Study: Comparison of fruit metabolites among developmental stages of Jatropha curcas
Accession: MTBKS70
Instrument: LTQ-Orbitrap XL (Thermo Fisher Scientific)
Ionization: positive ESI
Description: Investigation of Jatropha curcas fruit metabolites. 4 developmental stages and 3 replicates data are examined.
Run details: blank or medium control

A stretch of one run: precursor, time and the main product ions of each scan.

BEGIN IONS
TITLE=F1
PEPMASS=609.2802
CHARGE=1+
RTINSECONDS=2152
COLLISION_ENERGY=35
174.0935 2
192.1270 2
195.0863 17
196.1909 6
224.1437 3
225.2056 1
236.1164 6
237.2174 4
242.1439 1
336.2723 2
337.1715 3
348.2625 1
349.1505 2
365.2178 8
366.2213 12
367.3530 2
368.2032 8
369.2500 9
380.3301 1
381.2107 1
397.2629 51
398.2141 92
399.0750 2
404.4227 2
405.3197 2
414.4416 2
434.1949 1
435.3047 2
436.2464 11
437.1882 10
448.2291 64
449.2493 100
578.1513 42
591.5063 1
592.2118 3
593.3220 4
END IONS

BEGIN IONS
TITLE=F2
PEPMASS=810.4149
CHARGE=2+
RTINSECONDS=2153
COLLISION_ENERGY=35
308.1896 4
439.2968 2
456.2604 4
538.3588 3
626.3284 3
666.1291 24
666.9456 3
667.5580 3
671.3244 4
680.0654 88
680.9990 17
682.0494 2
722.3981 13
723.1666 13
727.7635 10
728.8513 3
736.3038 90
736.9987 100
737.8737 7
788.0906 24
789.0705 6
793.2314 12
793.9882 4
795.2517 2
801.8271 30
994.3440 6
995.3399 4
1065.4459 12
1066.4445 8
1067.4436 3
1164.3967 30
1165.5155 22
1166.4861 6
1221.5627 19
1222.4998 9
1223.5432 3
END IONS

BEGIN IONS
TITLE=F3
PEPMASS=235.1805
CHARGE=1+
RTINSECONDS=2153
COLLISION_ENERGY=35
86.0636 100
87.1579 6
END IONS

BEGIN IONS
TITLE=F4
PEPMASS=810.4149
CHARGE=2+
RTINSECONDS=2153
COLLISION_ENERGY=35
308.2038 2
456.2308 3
538.2120 1
555.2727 1
626.3319 1
665.8253 7
666.6147 7
671.5521 1
679.7943 25
680.5126 29
681.5352 4
722.6131 12
723.6072 3
727.8229 3
728.7565 1
736.5881 100
737.5856 20
788.0978 15
789.0348 4
792.7327 2
793.4086 2
794.0607 3
801.3395 4
802.0679 23
994.4443 4
995.3745 2
1065.3881 8
1066.4694 4
1067.5610 1
1164.4418 18
1165.5319 12
1166.5502 4
1221.4861 6
1222.4954 6
1223.4944 3
1358.5477 1
END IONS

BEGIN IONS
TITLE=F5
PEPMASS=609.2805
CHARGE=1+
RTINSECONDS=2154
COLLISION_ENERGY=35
174.1631 2
175.1622 1
191.9968 2
195.0437 16
196.1000 5
224.2254 2
236.2657 6
237.1887 4
336.2261 2
337.2773 2
348.3835 1
349.3077 2
354.1447 2
365.2931 8
366.2389 13
367.4318 3
368.2675 7
369.2606 10
380.2418 2
381.2779 2
397.1788 56
398.2630 100
405.2808 2
414.2314 1
434.1998 3
435.2286 3
436.1805 10
437.2510 12
448.2556 65
449.1769 98
561.2211 2
577.1655 6
578.2643 33
581.1619 2
592.1702 6
593.1992 4
END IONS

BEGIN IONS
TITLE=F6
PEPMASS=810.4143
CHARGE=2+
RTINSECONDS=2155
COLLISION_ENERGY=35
308.1841 2
456.2782 2
538.3054 2
555.2610 1
665.8988 7
666.5071 7
671.5377 2
679.8699 28
680.5632 24
681.4788 4
722.6108 12
723.6202 3
727.6900 2
728.5099 3
736.5684 100
737.5191 23
780.3399 1
788.0508 16
789.0141 4
793.2515 6
794.1118 3
801.7637 28
802.4778 9
994.4527 4
995.4887 2
1065.4646 9
1066.4900 4
1067.4858 2
1164.4053 17
1165.5209 10
1166.5767 5
1221.5275 8
1222.5610 5
1223.5735 3
1224.4592 1
1358.7307 2
END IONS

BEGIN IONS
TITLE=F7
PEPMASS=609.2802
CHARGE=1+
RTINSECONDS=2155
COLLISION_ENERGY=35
174.2192 2
195.1062 17
196.1693 6
224.1942 3
236.1025 8
237.2228 5
242.1261 1
334.2821 1
336.2496 1
337.2425 3
348.1594 2
349.2596 2
365.3764 8
366.2880 10
367.3721 3
368.1731 7
369.2958 12
380.4319 2
397.2207 50
398.2460 100
399.3375 1
404.2372 1
405.2734 2
414.2463 2
434.0933 2
435.3419 3
436.3395 10
437.1587 11
448.2357 57
449.2503 95
560.8469 2
577.6744 12
578.4202 28
581.1378 2
592.3244 5
593.1682 4
END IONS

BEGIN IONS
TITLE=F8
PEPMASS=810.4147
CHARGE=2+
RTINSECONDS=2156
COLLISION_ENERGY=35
308.2615 3
421.1854 2
439.2006 1
456.1921 3
538.3182 1
555.2343 2
665.7653 7
666.5991 9
667.4897 1
679.7910 31
680.5268 29
681.6810 4
722.6233 12
723.5572 3
728.0272 3
736.5569 100
737.5508 20
787.8123 6
788.4380 12
789.4374 1
792.6486 2
793.3452 4
794.0773 3
801.7910 13
802.6332 2
994.3458 4
995.3186 3
1065.3945 9
1066.4630 5
1164.4303 18
1165.4719 12
1166.4868 4
1221.4940 6
1222.6014 5
1223.4373 2
1358.5016 2
END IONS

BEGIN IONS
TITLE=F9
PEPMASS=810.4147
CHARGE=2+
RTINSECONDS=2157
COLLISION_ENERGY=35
308.1759 3
439.0880 2
456.2340 2
538.3360 2
555.2308 2
665.8428 8
666.5652 7
680.0695 47
681.0450 11
722.6331 13
723.7053 3
728.1783 3
736.5748 100
737.5056 22
738.3803 2
780.1641 2
787.8839 10
788.5119 9
792.8179 3
793.6699 5
794.3372 2
795.1288 2
801.3771 3
802.0239 29
994.3858 4
995.3840 2
1065.4136 8
1066.3823 5
1067.5574 2
1164.4026 18
1165.5481 12
1166.5770 3
1221.4814 8
1222.5265 4
1223.4742 2
1358.3923 2
END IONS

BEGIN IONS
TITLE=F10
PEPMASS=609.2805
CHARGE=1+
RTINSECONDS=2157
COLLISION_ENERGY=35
174.0823 3
175.1398 2
195.0966 16
196.1667 7
224.1989 3
225.2562 1
236.1827 9
237.2860 4
242.1762 1
334.2726 1
337.1754 3
349.3103 3
365.2462 10
366.2601 12
368.2404 8
369.1791 12
380.1973 2
381.3015 2
397.2430 66
398.2460 100
399.3680 2
404.1423 2
405.2172 2
414.3513 2
434.2432 1
435.3941 4
436.2729 11
437.3055 11
448.2632 74
449.2919 97
560.3219 2
561.3517 2
577.2618 7
578.2670 36
592.2016 5
593.2166 4
END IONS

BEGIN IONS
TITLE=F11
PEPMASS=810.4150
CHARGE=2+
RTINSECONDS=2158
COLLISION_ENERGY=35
308.2775 4
456.1985 4
538.2986 4
555.2499 3
666.0450 21
667.1694 4
671.4825 4
680.0313 91
681.0132 16
682.1386 2
722.5999 21
723.6152 7
727.6376 6
728.5029 4
736.3845 100
737.0242 85
738.0644 9
787.7635 13
788.3807 11
788.9833 6
793.1507 11
794.0695 5
801.7455 25
802.5002 3
994.3899 7
995.4577 4
1065.4775 13
1066.4994 8
1067.4939 2
1164.4736 34
1165.4719 20
1166.4537 5
1221.5035 14
1222.5491 9
1223.5529 3
1358.6191 2
END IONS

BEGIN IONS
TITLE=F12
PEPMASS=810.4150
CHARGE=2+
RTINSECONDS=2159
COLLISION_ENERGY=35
308.1524 2
439.1653 2
456.1671 2
538.1688 2
665.8504 7
666.6934 8
680.0221 52
681.0546 13
722.5707 10
723.4819 3
727.5652 2
728.3787 2
736.5772 100
737.5171 24
780.1334 2
787.7788 6
788.4595 11
789.4594 2
792.7259 2
793.3928 3
794.0036 4
795.1856 2
801.9009 29
994.4578 4
995.4970 2
1065.4987 8
1066.4556 4
1136.5396 2
1164.5276 20
1165.5585 12
1166.5121 4
1167.4562 2
1221.3977 7
1222.4817 6
1223.5026 2
1358.5470 2
END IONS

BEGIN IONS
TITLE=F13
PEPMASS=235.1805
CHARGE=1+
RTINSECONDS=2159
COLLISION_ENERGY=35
86.0541 100
87.0797 6
END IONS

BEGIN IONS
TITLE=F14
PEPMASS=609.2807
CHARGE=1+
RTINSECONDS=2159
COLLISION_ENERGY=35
175.1553 1
192.1300 2
195.0888 17
196.1568 6
224.1224 3
225.0608 1
236.1762 7
237.2510 4
336.2075 1
337.2058 2
348.1987 1
349.2872 1
354.2769 2
365.2339 10
366.2309 14
367.4205 2
368.2189 9
369.3172 7
380.2185 1
381.2147 2
397.1924 62
398.2986 100
413.3304 2
414.3427 1
434.3477 2
435.3131 3
436.2249 10
437.2964 12
448.2594 73
449.2795 91
560.3827 1
561.4478 1
577.4723 11
578.2749 32
592.3353 4
593.3218 5
END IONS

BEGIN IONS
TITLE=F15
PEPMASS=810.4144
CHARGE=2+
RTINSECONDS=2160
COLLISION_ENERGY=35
308.1517 4
421.2502 2
439.0963 3
456.2670 4
538.1930 2
555.2286 3
626.3593 2
666.0254 22
667.0113 5
671.3786 4
679.7988 42
680.5250 45
681.5341 4
722.5585 19
723.4896 5
727.7130 7
728.5141 4
736.2951 81
737.0683 100
787.7667 13
788.5605 15
793.1652 8
794.1258 4
801.8235 21
994.3651 5
995.3864 2
1065.4426 12
1066.4792 6
1067.3882 3
1164.4565 30
1165.4731 17
1166.6008 7
1221.5333 10
1222.6005 7
1223.6172 2
1358.5737 2
END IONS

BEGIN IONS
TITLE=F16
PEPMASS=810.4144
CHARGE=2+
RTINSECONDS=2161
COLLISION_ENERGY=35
308.1855 3
439.1674 2
456.2063 2
538.1511 3
665.9230 9
666.5719 5
667.3942 1
671.2080 1
679.8919 30
680.5358 25
681.5551 4
722.4178 6
723.0465 7
728.0960 3
736.5915 100
737.5483 23
788.1050 15
788.9991 4
792.8450 2
793.7205 7
794.8994 1
801.7966 26
802.4489 4
803.0834 1
994.4376 3
995.4571 2
1065.4564 9
1066.4987 4
1067.5322 2
1164.4790 20
1165.4570 10
1166.4688 4
1221.4825 9
1222.4995 5
1223.4982 2
1358.5577 2
END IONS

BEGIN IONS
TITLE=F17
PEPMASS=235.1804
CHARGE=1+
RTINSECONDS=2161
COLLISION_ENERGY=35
86.0483 100
87.1249 6
END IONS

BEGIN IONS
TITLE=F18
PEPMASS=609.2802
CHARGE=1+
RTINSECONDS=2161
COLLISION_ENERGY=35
174.1729 2
192.1769 2
193.1048 1
195.0823 17
196.1889 6
224.1266 2
236.1555 9
237.1798 4
337.2444 3
349.3268 2
353.1894 1
354.1371 1
365.2504 9
366.2645 12
367.2258 1
368.2499 8
369.2604 9
380.1273 2
381.1995 2
397.2548 50
398.2386 100
399.1321 2
405.2346 2
414.3277 2
434.1205 2
435.2230 2
436.2231 9
437.1915 13
448.1632 57
449.2189 93
560.1244 1
561.1976 3
577.4435 6
578.3493 37
592.3556 5
593.2575 3
END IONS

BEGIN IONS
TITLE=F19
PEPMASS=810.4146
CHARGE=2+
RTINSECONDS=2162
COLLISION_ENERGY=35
308.1528 3
439.1820 1
456.2493 2
538.2260 2
626.2141 2
657.6710 1
665.8128 7
666.5140 9
679.8301 27
680.4933 29
681.4984 4
722.6407 13
723.6237 4
727.7427 3
728.5870 2
736.5693 100
737.4197 15
738.0820 5
780.2222 2
788.2307 16
793.2470 5
794.1151 3
801.3889 5
802.0292 11
994.3355 4
995.4287 2
1065.4446 9
1066.5027 4
1164.4158 18
1165.4724 12
1166.5172 5
1221.5004 8
1222.5322 3
1223.4569 2
1358.5389 1
1359.6475 1
END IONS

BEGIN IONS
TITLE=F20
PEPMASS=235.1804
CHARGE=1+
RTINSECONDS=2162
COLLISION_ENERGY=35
86.0414 100
87.0668 6
END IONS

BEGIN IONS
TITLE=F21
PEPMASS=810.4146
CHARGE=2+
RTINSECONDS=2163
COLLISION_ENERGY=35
308.2108 5
456.3331 4
538.3414 3
626.4252 3
666.0589 19
667.0523 6
671.4062 3
679.8065 45
680.4221 36
681.2120 17
722.6741 20
723.4864 6
728.0270 6
736.3918 100
737.0547 88
738.1428 9
780.3533 2
787.8268 16
788.5991 16
792.7274 2
793.6046 9
794.3832 3
801.2650 4
802.0328 51
994.4167 7
995.4380 4
1065.5276 14
1066.4606 8
1067.4650 3
1164.4154 32
1165.4854 20
1166.5571 6
1221.4048 10
1222.4238 11
1223.5353 4
1358.6703 3
END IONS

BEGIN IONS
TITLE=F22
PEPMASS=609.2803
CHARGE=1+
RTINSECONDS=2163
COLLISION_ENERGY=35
174.2049 2
175.1645 1
192.1116 1
195.0619 14
196.1416 6
224.1750 2
236.1203 8
237.2266 2
334.2999 1
337.2116 2
338.2577 1
348.3908 2
349.3135 2
354.3418 2
365.1949 7
366.2640 11
367.1978 2
368.1937 7
369.1782 8
380.1873 1
381.3309 3
397.1971 53
398.2158 100
405.2294 1
414.4299 2
434.1304 1
435.2590 3
436.1746 8
437.1390 12
448.2113 56
449.2687 96
561.2462 2
577.2242 4
578.3120 33
592.4312 5
593.3292 4
END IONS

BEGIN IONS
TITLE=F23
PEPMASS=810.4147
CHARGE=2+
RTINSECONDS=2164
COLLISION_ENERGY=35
308.1423 3
456.3378 2
555.1729 2
626.2737 1
665.8129 8
666.5799 7
679.8433 30
680.5743 27
681.5740 4
722.4518 10
723.2055 8
727.7252 3
728.4103 3
736.5388 100
737.5128 21
788.1165 19
789.0682 4
793.1534 8
794.0426 4
795.1288 1
801.7272 13
802.4612 3
994.3767 5
995.4219 2
1065.4570 9
1066.3522 4
1067.3601 1
1136.3937 1
1164.4696 17
1165.5094 12
1166.5156 3
1167.5684 1
1221.4646 8
1222.5286 6
1223.6016 2
1358.6687 1
END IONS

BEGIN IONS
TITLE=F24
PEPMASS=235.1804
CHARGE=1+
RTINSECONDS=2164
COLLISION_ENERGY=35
86.0584 100
87.1053 6
END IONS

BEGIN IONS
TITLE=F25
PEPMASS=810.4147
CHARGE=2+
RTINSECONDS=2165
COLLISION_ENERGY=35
308.2721 5
439.1212 3
456.1683 5
538.2032 4
626.2874 2
665.9954 25
667.0834 6
671.1469 2
679.7402 40
680.6816 57
722.6793 23
723.7078 3
727.6027 3
728.4225 3
736.3609 100
737.0522 96
738.0465 12
780.3383 3
787.7889 14
788.6238 21
792.7485 5
793.5790 8
794.5095 4
801.7187 42
802.5515 12
994.3149 7
995.4148 3
1065.4257 13
1066.3979 7
1067.3942 3
1164.4331 31
1165.4922 16
1166.5396 5
1221.4828 14
1222.5540 8
1358.5898 3
END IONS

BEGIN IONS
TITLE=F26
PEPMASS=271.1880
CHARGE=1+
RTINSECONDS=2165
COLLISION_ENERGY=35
90.9125 2
102.9475 8
107.0006 4
108.1290 3
127.1563 3
129.9475 3
136.1000 3
147.0597 6
153.1258 5
157.1784 2
168.8833 13
173.0871 12
179.1399 5
188.9165 2
208.2398 1
211.1150 8
213.2140 5
213.8315 2
227.2429 12
230.1176 10
235.0891 7
242.9539 3
253.2009 100
254.2441 9
END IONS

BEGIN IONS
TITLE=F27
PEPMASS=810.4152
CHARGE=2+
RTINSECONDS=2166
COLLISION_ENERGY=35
308.2135 4
439.2278 3
456.2283 4
538.1838 3
555.2778 3
665.7953 13
666.5516 14
680.0246 71
680.9575 17
682.1398 2
722.3223 10
722.9719 11
723.6467 3
727.5823 4
728.4077 4
736.3544 100
737.0490 82
738.0469 7
787.8286 12
788.5445 13
792.7546 3
793.5421 9
794.5320 3
801.8589 26
994.3391 7
995.4713 3
1065.3621 12
1066.4712 7
1067.5653 2
1136.5046 2
1164.4321 28
1165.5016 21
1166.5715 7
1221.4558 12
1222.4806 9
1223.4066 4
END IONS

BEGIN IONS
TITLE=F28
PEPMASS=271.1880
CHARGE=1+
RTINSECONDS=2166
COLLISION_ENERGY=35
93.0452 8
121.0948 11
132.9789 4
135.1592 5
149.1207 8
153.0897 5
163.0533 4
168.9249 6
174.1063 19
185.1510 5
187.2120 6
189.1106 10
199.2134 11
200.2220 5
204.0151 18
211.0835 11
214.2085 37
215.2517 7
216.1512 13
224.1826 23
225.0877 13
226.2461 11
229.0291 11
229.8396 15
230.7659 7
239.1749 23
241.2478 13
242.1415 16
247.2712 7
248.8113 5
251.0273 16
253.2247 100
254.0557 26
255.2383 17
256.8265 5
262.7797 13
END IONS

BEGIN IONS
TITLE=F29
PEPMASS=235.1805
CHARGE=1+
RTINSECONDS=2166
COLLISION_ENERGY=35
86.0488 100
87.1646 6
END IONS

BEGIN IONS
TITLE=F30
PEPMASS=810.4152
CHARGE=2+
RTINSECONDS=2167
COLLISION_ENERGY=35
290.1271 1
308.1515 3
439.1180 2
456.2158 2
538.3444 2
626.2078 2
665.8824 7
666.5781 11
679.9996 24
680.6335 49
722.7813 15
723.6119 4
728.1074 4
736.7461 100
737.5123 37
764.4003 1
780.3799 2
788.2970 13
789.0477 7
793.5252 7
794.4273 3
801.8112 14
802.4213 51
994.2571 3
995.2600 5
1065.4220 6
1066.3909 9
1067.5176 4
1137.5496 2
1164.5347 14
1165.5156 24
1166.4716 7
1221.5836 6
1222.4839 11
1223.4969 3
1359.5513 2
END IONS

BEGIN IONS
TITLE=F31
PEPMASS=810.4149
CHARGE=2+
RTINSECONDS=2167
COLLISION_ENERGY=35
308.1991 5
456.2773 3
538.2193 4
555.2824 3
626.3114 3
666.0696 24
667.1386 5
671.4800 4
680.0623 91
681.0902 16
722.3698 14
723.1466 10
727.6743 7
728.7986 4
736.3675 100
737.1301 97
780.5030 4
788.0884 25
789.0292 7
793.1710 11
794.2094 4
795.3140 2
801.7149 24
802.5531 5
994.3623 8
995.4275 4
1065.4263 17
1066.4873 9
1067.3876 3
1164.3767 34
1165.4371 19
1166.5137 9
1221.4802 15
1222.5310 8
1223.4872 4
1359.5055 3
END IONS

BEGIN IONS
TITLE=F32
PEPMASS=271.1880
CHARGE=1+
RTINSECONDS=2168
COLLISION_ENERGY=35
85.0845 2
96.9848 4
127.1305 3
149.0789 7
153.1522 6
155.2051 2
159.1404 3
168.9445 3
171.0089 7
172.0989 3
174.0424 4
176.9535 2
199.1776 5
209.7646 3
211.2226 14
214.2590 16
215.1370 6
223.9419 5
225.2705 16
226.1099 7
227.1788 9
228.0853 3
228.9836 13
230.0090 2
230.9283 15
234.1055 5
235.1283 8
242.1500 19
248.2894 5
252.3185 29
253.1733 100
254.2950 12
255.7430 5
258.2589 3
261.0663 4
262.0588 3
END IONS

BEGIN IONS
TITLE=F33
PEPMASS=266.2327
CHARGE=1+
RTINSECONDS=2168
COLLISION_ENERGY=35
247.2437 2
249.0104 100
END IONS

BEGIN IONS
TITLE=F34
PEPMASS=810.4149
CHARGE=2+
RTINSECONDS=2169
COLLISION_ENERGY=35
308.2364 2
456.2057 2
538.3256 2
555.2803 1
626.3295 1
657.6639 2
666.2003 15
666.9555 4
679.5363 1
680.1838 59
681.0081 17
722.3610 4
723.1833 14
728.2597 3
736.3478 35
737.0447 100
788.2756 16
788.9678 5
793.3254 6
794.1895 5
801.7883 29
802.5099 44
994.4072 4
995.4172 3
996.3846 1
1065.4191 7
1066.4601 10
1067.4849 3
1164.4324 15
1165.4709 21
1166.5078 7
1221.5240 9
1222.5443 11
1223.5703 4
1358.6079 2
1359.7506 2
END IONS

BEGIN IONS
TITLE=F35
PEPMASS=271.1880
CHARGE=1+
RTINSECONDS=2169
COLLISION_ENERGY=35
76.9611 1
100.0677 5
109.0410 8
115.1213 3
116.1089 2
123.1346 4
130.9116 2
142.9813 3
147.1602 6
155.0682 24
169.2076 9
193.0446 2
199.0659 3
211.2337 7
214.1375 15
225.2858 5
226.2339 11
229.0577 9
229.9597 1
231.0045 17
239.2489 13
243.0893 10
244.1355 16
247.7353 10
248.7691 11
249.7174 5
250.8203 12
251.9633 32
253.2317 100
253.8365 4
255.2442 4
END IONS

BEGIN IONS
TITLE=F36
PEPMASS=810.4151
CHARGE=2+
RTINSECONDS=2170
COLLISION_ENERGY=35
308.1796 4
439.2042 2
456.3431 3
538.1909 3
666.0748 21
666.9753 2
671.8370 3
680.0762 79
681.0815 16
691.1415 2
722.5891 19
723.4886 6
727.7433 4
728.5909 3
736.3439 79
737.0577 100
787.8754 16
788.5577 12
789.3601 2
792.8178 5
793.6249 8
801.4345 7
802.0651 20
994.4155 7
995.4415 3
1065.3879 12
1066.4290 8
1067.3860 3
1164.4268 29
1165.5443 21
1166.5503 4
1221.5088 13
1222.5349 9
1223.6101 2
1358.5951 3
1359.5811 2
END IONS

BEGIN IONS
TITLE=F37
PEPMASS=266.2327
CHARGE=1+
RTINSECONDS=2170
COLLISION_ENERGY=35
247.2369 1
249.0040 100
END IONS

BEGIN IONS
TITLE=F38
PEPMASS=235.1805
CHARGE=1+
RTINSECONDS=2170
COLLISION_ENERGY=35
86.0899 100
87.0863 51
166.1151 4
END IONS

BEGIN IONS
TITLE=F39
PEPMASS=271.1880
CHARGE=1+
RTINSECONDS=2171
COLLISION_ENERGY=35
103.0371 3
107.1129 2
121.0317 2
124.9602 2
144.1343 6
159.9807 4
170.9719 8
174.9691 2
177.1227 2
178.1160 2
191.1332 5
195.8325 4
199.1691 2
204.1595 19
206.2298 6
211.1268 3
213.1975 15
214.1228 21
215.2265 3
220.1007 8
224.9698 5
226.1683 14
230.1359 13
230.9778 8
235.0182 11
241.9976 7
243.1229 12
249.1379 4
252.2002 65
253.2407 100
255.2836 5
END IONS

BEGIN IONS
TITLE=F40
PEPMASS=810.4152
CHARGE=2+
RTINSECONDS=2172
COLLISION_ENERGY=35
308.2277 4
439.1145 2
456.2665 4
609.2570 2
666.0719 18
667.0576 6
671.6010 3
680.0628 84
681.0604 19
682.3143 3
722.3763 14
723.1248 10
727.4079 3
728.0485 4
736.3912 100
737.0541 97
738.0338 7
780.3521 2
788.0406 25
788.9435 9
793.1306 11
794.1603 7
801.7439 20
802.5215 5
994.4061 9
995.3936 3
1065.3511 11
1066.4437 9
1067.4924 3
1164.4824 29
1165.4596 18
1166.5010 8
1221.5591 12
1222.5302 8
1223.4447 4
1358.5261 3
END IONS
